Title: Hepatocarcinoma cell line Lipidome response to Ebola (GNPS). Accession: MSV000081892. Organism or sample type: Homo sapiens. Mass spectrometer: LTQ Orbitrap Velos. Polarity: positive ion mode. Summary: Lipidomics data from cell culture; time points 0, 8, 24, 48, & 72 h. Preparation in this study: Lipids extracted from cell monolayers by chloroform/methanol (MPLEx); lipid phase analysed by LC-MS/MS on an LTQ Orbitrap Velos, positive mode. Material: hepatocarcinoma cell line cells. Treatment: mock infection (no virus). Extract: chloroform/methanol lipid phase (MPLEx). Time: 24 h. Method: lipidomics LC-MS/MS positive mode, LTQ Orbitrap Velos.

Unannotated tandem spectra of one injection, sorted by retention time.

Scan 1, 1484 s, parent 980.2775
mz = 355.070 281.051 221.085 341.018 299.062 359.029 149.045 225.043 415.037 239.095 285.010 429.089 344.977 147.066
INTENSITY = 100 99 99 96 90 86 82 68 52 39 36 24 19 18

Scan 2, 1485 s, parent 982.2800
mz = 149.045 281.051 221.085 299.062 355.071 341.018 359.029 225.043 356.072 357.069 285.010 239.096 415.037 361.027
INTENSITY = 100 95 91 90 74 72 69 68 37 37 33 32 31 30

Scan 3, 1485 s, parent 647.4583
mz = 647.460 441.293 347.178 442.296 591.398 385.231 403.241 147.117 291.115 592.401 189.164 348.181 479.272 386.234
INTENSITY = 100 19 9 5 5 3 2 2 2 2 2 1 1 1

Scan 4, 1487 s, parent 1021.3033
mz = 663.729 1002.895 719.776 1003.581 936.835 961.984 645.450 838.756 960.872 978.831 963.659 958.538 999.020 852.879
INTENSITY = 100 81 47 38 36 32 29 27 23 20 19 19 18 17

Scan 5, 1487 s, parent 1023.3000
mz = 1005.625 701.800 920.594 995.013 963.186 852.034 786.456 947.220 977.803 728.065 562.654 769.380 823.966 437.286
INTENSITY = 100 76 72 72 52 42 37 32 32 32 32 31 30 29

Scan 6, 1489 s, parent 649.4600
mz = 442.354 441.407 592.490 443.312 386.318 593.469 385.340 591.618 347.252 348.257 536.463
INTENSITY = 100 48 40 14 9 9 8 6 5 5 3

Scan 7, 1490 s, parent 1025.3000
mz = 1007.065 965.719 1007.971 967.750 995.658 964.828 939.914 869.016 509.321 685.610 883.688 966.755 696.638 1009.134
INTENSITY = 100 58 51 27 24 22 21 20 20 18 17 14 14 13

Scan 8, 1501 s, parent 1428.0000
mz = 274.970 576.506 577.511 276.973 275.973 578.514 575.503 256.959 909.370 130.881 657.714 544.336 827.870 95.085
INTENSITY = 100 40 33 25 18 16 16 13 5 5 4 4 4 4

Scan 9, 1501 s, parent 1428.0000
mz = 851.549 852.600 850.562 849.627 576.523 577.545 853.659 578.543 575.589 822.652 823.617 880.676 879.548 833.568
INTENSITY = 100 60 59 29 29 25 16 14 13 11 10 9 8 8

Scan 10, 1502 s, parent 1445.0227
mz = 851.594 871.656 852.572 849.607 850.605 853.591 877.657 1427.081 847.692 875.745 879.732 1190.910 569.303 869.677
INTENSITY = 100 83 72 59 49 46 42 40 37 30 30 30 29 27

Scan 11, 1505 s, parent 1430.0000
mz = 851.605 852.714 854.683 1412.215 853.742 835.596 865.582 1411.316 1342.406 593.353 836.663 837.609 848.646 820.587
INTENSITY = 100 90 58 53 51 49 39 38 37 37 36 35 29 27

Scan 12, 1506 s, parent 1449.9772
mz = 875.559 849.557 601.566 575.571 877.580 847.566 603.607 573.553 857.443 831.616 876.169 873.614
INTENSITY = 100 93 33 31 24 24 9 7 6 5 4 4

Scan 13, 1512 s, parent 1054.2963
mz = 355.071 221.085 281.052 299.062 149.045 341.018 225.043 359.029 356.071 285.010 415.038 239.095 300.063 282.052
INTENSITY = 100 97 82 71 71 58 58 53 49 37 36 32 25 24

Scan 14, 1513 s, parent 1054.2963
mz = 355.071 221.085 281.051 299.062 149.045 341.018 359.029 225.043 285.010 415.037 239.095 400.985 344.977 266.999
INTENSITY = 100 78 74 67 59 52 51 49 36 33 30 18 16 15

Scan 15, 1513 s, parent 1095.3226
mz = 1078.130 1077.049 1075.027 936.829 1020.927 1035.884 812.822 1076.059 881.828 1078.891 1041.756 661.528 470.369 1017.043
INTENSITY = 100 84 80 49 42 39 35 33 32 29 29 29 27 27

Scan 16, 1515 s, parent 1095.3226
mz = 1080.261 1079.001 1075.097 1053.806 1038.941 725.650 680.617 983.030 1077.018 1061.447 985.796 967.057 827.833 1034.969
INTENSITY = 100 100 62 60 47 46 43 38 38 37 36 33 32 32

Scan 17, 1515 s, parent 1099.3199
mz = 1081.378 1040.168 1055.479 1037.195 1011.795 1039.230 1014.172 924.920 1016.185 839.329 969.285 799.351 633.456 625.353
INTENSITY = 100 39 28 27 26 24 23 23 20 20 17 16 15 15

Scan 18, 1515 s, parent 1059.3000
mz = 149.045 221.085 357.068 281.052 356.071 283.049 225.043 355.071 223.082 299.062 282.052 301.060 222.085 361.026
INTENSITY = 100 97 80 64 61 57 56 51 50 50 48 46 43 42

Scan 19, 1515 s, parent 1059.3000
mz = 357.062 356.078 358.059 355.100 431.091 283.027 505.088 506.097 432.117 430.092 281.036 359.062 282.016 429.162
INTENSITY = 100 67 63 62 49 40 37 34 31 31 31 29 24 23

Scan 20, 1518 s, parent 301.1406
mz = 283.132 241.120 245.167 191.204 284.233 259.019 209.036 197.081 223.128 265.192 189.088 165.189 229.044 193.112
INTENSITY = 100 29 26 24 17 17 15 13 13 12 12 11 9 9

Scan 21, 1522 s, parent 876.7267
mz = 601.585 579.501 577.517 859.681 551.495 605.552 603.510 602.367
INTENSITY = 100 41 24 20 6 5 3 3

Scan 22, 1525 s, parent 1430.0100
mz = 852.691 853.659 851.647 854.736 850.579 577.720 578.645 849.574 576.661 603.716 575.528 580.788 579.764 825.673
INTENSITY = 100 65 52 48 40 28 27 18 17 14 13 12 12 11

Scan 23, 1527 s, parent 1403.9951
mz = 825.510 854.758 853.627 824.606 1385.966 826.635 577.640 579.601 1386.645 1346.781 578.669 852.603 827.678 1148.267
INTENSITY = 100 94 91 81 76 68 45 41 40 33 32 31 30 30

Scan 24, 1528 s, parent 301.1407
mz = 301.143 283.241 241.070 245.251 255.227 259.140 213.195 171.085 239.050 284.256 157.101 139.167 169.158 140.003
INTENSITY = 100 59 35 26 16 11 10 10 8 7 7 6 6 6

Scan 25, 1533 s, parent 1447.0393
mz = 871.477 1429.143 853.589 872.593 854.539 1428.108 879.552 849.643 852.623 851.547 825.452 873.673 877.681 1430.036
INTENSITY = 100 52 42 37 36 18 17 15 15 14 12 12 12 11

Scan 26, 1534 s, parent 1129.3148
mz = 221.085 355.071 149.045 281.052 225.043 341.018 359.029 299.062 239.096 285.010 356.071 357.068 360.030 343.015
INTENSITY = 100 96 90 87 83 77 70 68 48 46 34 31 29 24

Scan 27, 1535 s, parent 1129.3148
mz = 221.085 355.070 281.051 149.045 299.062 225.043 341.018 359.029 285.010 356.071 239.095 342.018 415.037 360.029
INTENSITY = 100 90 80 80 71 66 66 58 43 37 36 29 26 26

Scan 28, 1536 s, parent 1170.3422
mz = 1154.303 1111.084 774.501 882.569 888.952 1110.116 1021.183 695.496 429.110 808.510 317.095 911.015 477.451 1016.580
INTENSITY = 100 72 53 41 39 39 35 29 29 29 25 22 20 20

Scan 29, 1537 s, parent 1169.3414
mz = 1152.934 605.521 942.825 1037.886 788.899 1066.979 1119.992 1000.226 996.246 1073.396 653.607 768.779 1115.126 1134.169
INTENSITY = 100 97 74 65 65 60 54 51 45 44 43 42 41 40

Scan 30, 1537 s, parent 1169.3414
mz = 1113.873 1151.554 1150.935 1111.051 667.540 969.795 853.958 1109.183 1109.928 1116.108 896.930 1004.102 887.930 1133.170
INTENSITY = 100 64 46 43 36 32 32 32 28 28 27 27 26 23

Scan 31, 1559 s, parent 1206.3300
mz = 431.177 429.163 357.187 281.121 355.198 430.099 341.063 282.103 505.262 356.132 1189.328 503.204 327.031 283.104
INTENSITY = 100 99 64 54 53 51 51 45 44 38 36 29 28 25

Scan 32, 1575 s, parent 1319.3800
mz = 1083.126 1275.196 871.845 767.465 954.061 1175.872 1300.537 838.942 1276.122 959.598 1232.527 1027.064 1261.293 1258.891
INTENSITY = 100 51 50 50 46 45 43 42 38 38 35 34 33 30

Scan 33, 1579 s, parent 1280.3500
mz = 355.038 429.150 357.097 431.121 430.029 356.107 505.129 281.075 503.131 342.994 432.154 504.166 359.136 342.052
INTENSITY = 100 97 83 78 57 45 36 35 33 30 28 25 25 24

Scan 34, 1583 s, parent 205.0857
mz = 205.087 159.116 163.112 131.085 149.133 121.101 107.086 163.077 177.093 161.133 163.966 109.102
INTENSITY = 100 56 50 34 31 23 20 19 19 17 15 15

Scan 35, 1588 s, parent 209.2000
mz = 149.030 191.025 167.016 182.206 167.908
INTENSITY = 100 91 51 8 2

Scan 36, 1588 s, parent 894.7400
mz = 597.487 548.476 598.487 549.484 319.224 622.492 623.492 547.471 343.226 312.263 611.462 575.493 237.219 121.102
INTENSITY = 100 62 43 39 38 33 31 26 18 17 17 16 15 13

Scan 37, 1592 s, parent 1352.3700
mz = 355.019 429.017 430.056 356.026 503.114 431.171 341.047 357.093 281.043 342.076 504.176 325.073 505.176 359.095
INTENSITY = 100 88 43 39 39 36 36 24 19 19 16 15 14 13

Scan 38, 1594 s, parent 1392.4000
mz = 1375.010 1356.407 1067.657 1136.107 1357.172 1248.346 1384.260 1222.190 1373.862 518.371 1327.323 1297.544 1349.543 741.579
INTENSITY = 100 40 36 30 27 21 21 20 20 19 18 16 15 15

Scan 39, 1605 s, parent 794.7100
mz = 522.545 523.518 521.582 548.570 549.555 550.548 551.547 777.808 520.536 494.499 776.805 547.558 495.493 493.509
INTENSITY = 100 56 51 35 33 27 20 19 17 16 14 12 9 8

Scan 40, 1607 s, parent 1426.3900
mz = 429.111 355.098 341.085 503.079 430.076 356.093 431.186 325.035 505.168 504.165 357.061 1426.383 342.154 327.037
INTENSITY = 100 79 49 48 45 35 30 25 21 21 20 18 16 14

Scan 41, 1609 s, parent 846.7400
mz = 829.818 575.538 574.530 548.533 549.529 547.529 573.537 546.576 603.600 811.893 828.954 602.595 576.547 577.571
INTENSITY = 100 71 58 52 50 30 17 16 14 13 11 9 8 8

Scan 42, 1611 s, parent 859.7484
mz = 842.802 549.503 841.613 799.722 548.512 588.558 587.526 550.569 536.684 547.473 563.617 824.930 562.562 576.534
INTENSITY = 100 45 34 23 22 21 18 17 16 15 13 13 12 12

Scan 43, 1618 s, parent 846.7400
mz = 829.828 575.554 574.589 549.535 548.551 547.576 573.609 811.826 576.561 577.553 828.961 601.618 546.561 603.682
INTENSITY = 100 86 70 56 50 29 23 19 17 17 11 10 10 8

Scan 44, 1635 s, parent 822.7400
mz = 551.562 550.564 549.559 522.555 523.516 805.851 548.573 577.570 576.597 521.584 547.589 579.653 578.583 575.614
INTENSITY = 100 97 71 52 48 41 39 35 30 18 11 11 8 7

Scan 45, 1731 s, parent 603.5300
mz = 265.223 339.329 247.256 321.305 529.534 135.097 149.127 547.554 151.155 163.108 165.189 177.163 191.159 511.504
INTENSITY = 100 34 24 22 18 10 7 5 4 4 4 3 3 3

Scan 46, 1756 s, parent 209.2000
mz = 149.011 191.028 166.988
INTENSITY = 100 97 63

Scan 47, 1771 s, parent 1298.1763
mz = 357.149 1068.911 554.444 479.250 1031.075 598.183 119.968 956.303 902.168 133.964 1011.088 953.070 199.772 199.782
INTENSITY = 100 30 28 28 28 28 27 26 25 23 23 22 20 20

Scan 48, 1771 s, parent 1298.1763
mz = 964.968 1280.349 964.151 1281.385 357.211 1239.371 1238.577 992.181 358.222 1284.201 978.995 1241.207 1282.134 1214.118
INTENSITY = 100 67 33 31 26 21 19 17 15 14 11 11 10 10

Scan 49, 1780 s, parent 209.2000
mz = 149.058 191.016 167.038 139.115
INTENSITY = 100 89 51 4

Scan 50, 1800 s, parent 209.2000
mz = 148.974 191.054 167.030 190.146 100.136
INTENSITY = 100 84 58 4 2

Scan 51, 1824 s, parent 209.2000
mz = 149.075 191.052 167.041 182.217 139.164 166.122
INTENSITY = 100 82 52 7 4 3

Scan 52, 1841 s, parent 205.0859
mz = 205.086 147.003 159.117 163.113 177.129 163.969 187.114 177.089 102.973 111.027 145.019
INTENSITY = 100 37 31 29 25 22 21 18 17 14 13

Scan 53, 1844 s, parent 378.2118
mz = 360.240 361.188 318.136 99.105 343.259 248.203 115.084 359.357 141.077 123.106 320.117 293.136 262.073 319.267
INTENSITY = 100 80 50 30 27 23 20 17 16 16 16 16 15 13

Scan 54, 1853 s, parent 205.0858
mz = 205.086 159.117 147.003 163.969 145.012 135.081 163.112 177.093 159.080 163.075 187.113 103.014 92.993 122.012
INTENSITY = 100 37 37 30 20 19 18 14 14 14 14 14 13 13

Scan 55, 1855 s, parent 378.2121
mz = 280.057 262.047 279.054 261.044 236.068 235.064 298.069 360.257 360.101 97.064 297.062 123.080 207.864 160.025
INTENSITY = 100 81 54 42 35 25 16 11 7 7 7 6 6 6

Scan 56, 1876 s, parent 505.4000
mz = 487.372 445.307 447.329 488.337 417.358 496.835 375.253 470.453 431.313 469.416 461.241 443.425 319.132 329.351
INTENSITY = 100 37 33 32 16 11 10 9 9 9 9 8 8 8

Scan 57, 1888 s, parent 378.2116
mz = 360.131 361.238 113.090 342.366 319.294 320.162 262.143 343.206 293.123 318.348 115.117 101.101 123.138 157.182
INTENSITY = 100 57 23 20 18 18 18 18 17 15 15 14 14 12

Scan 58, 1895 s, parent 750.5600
mz = 732.634 665.177 731.928 690.413 692.671 620.515 689.488 733.567 663.538 493.213 564.054 691.526 714.684 706.522
INTENSITY = 100 54 50 45 37 24 23 20 18 18 17 16 14 13

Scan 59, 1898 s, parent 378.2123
mz = 280.058 262.047 261.044 279.055 236.068 235.064 360.228 298.067 360.270 254.079 318.213 322.076 297.063 172.082
INTENSITY = 100 90 55 51 34 23 11 11 10 10 9 8 8 7

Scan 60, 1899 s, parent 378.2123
mz = 360.236 361.237 318.236 115.048 113.150 157.106 99.130 343.218 293.105 262.096 333.190 97.127 101.120 140.883
INTENSITY = 100 39 29 25 22 20 19 19 17 13 11 11 11 11

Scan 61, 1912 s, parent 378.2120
mz = 280.057 262.047 261.044 279.055 236.068 235.064 298.069 318.211 99.044 359.253 123.081 360.283 193.777 359.061
INTENSITY = 100 65 40 39 34 26 15 11 10 9 8 8 7 7

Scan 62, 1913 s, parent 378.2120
mz = 360.314 361.231 318.333 123.157 319.332 248.199 157.191 98.985 113.127 320.238 293.153 115.139 141.081 101.068
INTENSITY = 100 75 54 29 22 22 22 20 19 18 18 16 13 13

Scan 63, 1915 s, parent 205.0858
mz = 205.087 147.003 163.968 163.112 121.101 159.116 177.127 163.076 187.109 145.977 187.152 100.121
INTENSITY = 100 35 23 22 20 19 17 15 12 11 10 9

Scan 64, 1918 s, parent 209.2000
mz = 149.025 191.031 167.075 182.161
INTENSITY = 100 85 49 6

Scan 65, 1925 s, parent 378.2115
mz = 360.265 361.150 318.135 99.107 359.437 115.132 113.121 123.100 290.317 141.108 248.179 157.179 153.150 293.203
INTENSITY = 100 51 22 18 17 14 14 13 12 12 10 9 9 9

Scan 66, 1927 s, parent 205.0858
mz = 205.087 147.002 163.968 187.112 163.113 177.127 159.118 149.133 124.100 101.942 187.148 185.824 113.142
INTENSITY = 100 62 42 29 28 26 23 22 18 16 16 16 15

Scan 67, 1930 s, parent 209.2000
mz = 149.050 190.973 167.036 182.165 166.201
INTENSITY = 100 90 47 8 3

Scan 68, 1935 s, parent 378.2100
mz = 280.058 262.047 279.054 261.044 236.068 101.060 115.076 312.253 360.259 117.131 367.874 315.882 136.961
INTENSITY = 100 64 56 39 18 10 10 10 9 7 7 7 6

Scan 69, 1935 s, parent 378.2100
mz = 360.296 361.199 318.301 115.059 292.904 320.229 111.135 342.388 123.090 141.136 334.166 262.125 319.247 359.236
INTENSITY = 100 97 37 26 21 18 17 16 15 13 13 13 13 12

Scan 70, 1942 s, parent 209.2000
mz = 149.067 191.017 167.061
INTENSITY = 100 83 49

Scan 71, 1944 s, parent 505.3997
mz = 487.488 445.324 488.453 447.309 486.850 461.347 417.378 496.919 431.281 443.431 375.289 470.477 449.308 403.229
INTENSITY = 100 50 45 35 34 23 22 20 19 14 12 11 10 10

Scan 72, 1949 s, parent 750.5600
mz = 732.636 690.157 733.563 692.332 665.306 731.615 620.390 691.124 706.882 477.357 715.514 494.411 649.372 714.387
INTENSITY = 100 62 47 37 32 29 26 21 20 16 15 15 15 15

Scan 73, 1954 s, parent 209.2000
mz = 149.027 191.001 167.012 182.227
INTENSITY = 100 87 56 6

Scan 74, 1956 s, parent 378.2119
mz = 361.247 360.359 318.020 359.712 248.235 99.113 115.128 319.313 97.092 293.099 113.001 111.135 341.997 123.108
INTENSITY = 100 75 57 39 38 32 32 30 28 28 26 25 25 25

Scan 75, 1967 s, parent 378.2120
mz = 280.058 262.047 279.054 261.044 236.068 235.064 318.209 360.253 298.069 360.195 307.785 162.074 360.294 101.059
INTENSITY = 100 71 65 41 38 19 12 12 11 9 7 7 7 6

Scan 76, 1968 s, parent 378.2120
mz = 360.382 361.196 318.149 115.102 293.063 343.054 99.114 101.133 248.261 320.186 113.092 342.220 278.825 111.152
INTENSITY = 100 63 49 39 25 23 22 22 20 17 16 14 13 13

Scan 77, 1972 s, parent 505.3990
mz = 487.359 445.291 447.270 488.221 417.386 461.324 496.826 469.285 375.194 486.702 431.290 321.126 391.145 403.387
INTENSITY = 100 37 32 30 28 13 12 10 9 9 8 7 7 7

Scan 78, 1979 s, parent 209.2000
mz = 149.058 191.020 167.051 182.212 166.107
INTENSITY = 100 92 51 12 3

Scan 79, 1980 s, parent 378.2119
mz = 360.334 361.246 318.239 99.098 343.218 113.137 342.337 290.263 111.123 115.099 141.134 262.165 97.072 332.405
INTENSITY = 100 54 31 23 21 18 16 15 15 14 14 14 13 12

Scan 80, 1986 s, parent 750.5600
mz = 732.617 665.339 733.721 706.569 714.326 620.587 692.026 689.908 690.682 731.591 692.838 562.689 603.372 626.678
INTENSITY = 100 32 25 25 24 23 23 21 20 19 17 13 12 12

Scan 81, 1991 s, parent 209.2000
mz = 149.014 191.022 167.041 182.169 153.185
INTENSITY = 100 88 59 7 2

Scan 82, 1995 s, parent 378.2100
mz = 280.057 262.047 279.054 261.044 236.068 298.069 235.066 318.206 360.258 297.065 123.081 322.065 227.972 108.909
INTENSITY = 100 74 51 36 22 13 12 11 9 8 8 7 7 6

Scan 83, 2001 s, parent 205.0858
mz = 205.086 147.003 159.117 187.111 163.969 121.101 177.090 163.075 167.172 123.921 149.094 105.922
INTENSITY = 100 43 31 27 25 19 15 13 12 12 12 12

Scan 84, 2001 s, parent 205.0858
mz = 149.036 164.179 187.152 147.043 121.121 162.979 145.090 135.101 159.167
INTENSITY = 100 15 10 6 4 3 3 2 2

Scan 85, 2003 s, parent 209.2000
mz = 149.035 191.060 166.997 182.194
INTENSITY = 100 85 52 8

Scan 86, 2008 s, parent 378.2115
mz = 280.057 262.047 279.054 261.043 236.068 235.066 298.067 253.075 254.077 360.261 97.065 318.205 297.066 113.059
INTENSITY = 100 67 60 41 38 15 11 9 9 9 8 8 6 6

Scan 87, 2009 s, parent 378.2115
mz = 360.218 361.171 359.331 99.129 113.137 320.248 318.291 97.048 115.070 342.391 155.077 140.968 319.250 123.124
INTENSITY = 100 57 34 29 28 28 25 22 18 17 17 16 16 15

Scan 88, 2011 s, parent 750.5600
mz = 732.713 692.395 690.695 665.404 733.654 620.491 689.516 731.693 676.608 714.548 521.401 606.628 715.713 662.571
INTENSITY = 100 78 72 57 35 34 25 23 19 18 18 17 15 15

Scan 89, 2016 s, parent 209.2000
mz = 148.980 190.998 167.011 182.236 189.817
INTENSITY = 100 88 50 9 2

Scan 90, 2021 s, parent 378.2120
mz = 360.280 361.226 318.326 248.177 343.210 115.125 290.348 320.265 141.149 97.134 157.165 123.124 319.334 334.322
INTENSITY = 100 49 41 30 25 23 21 18 18 17 15 15 15 14

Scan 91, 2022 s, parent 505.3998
mz = 487.329 445.268 447.228 488.334 496.989 463.172 417.075 443.431 461.151 470.210 431.347 375.303 420.074 469.320
INTENSITY = 100 56 39 34 24 15 13 10 10 9 9 9 9 9
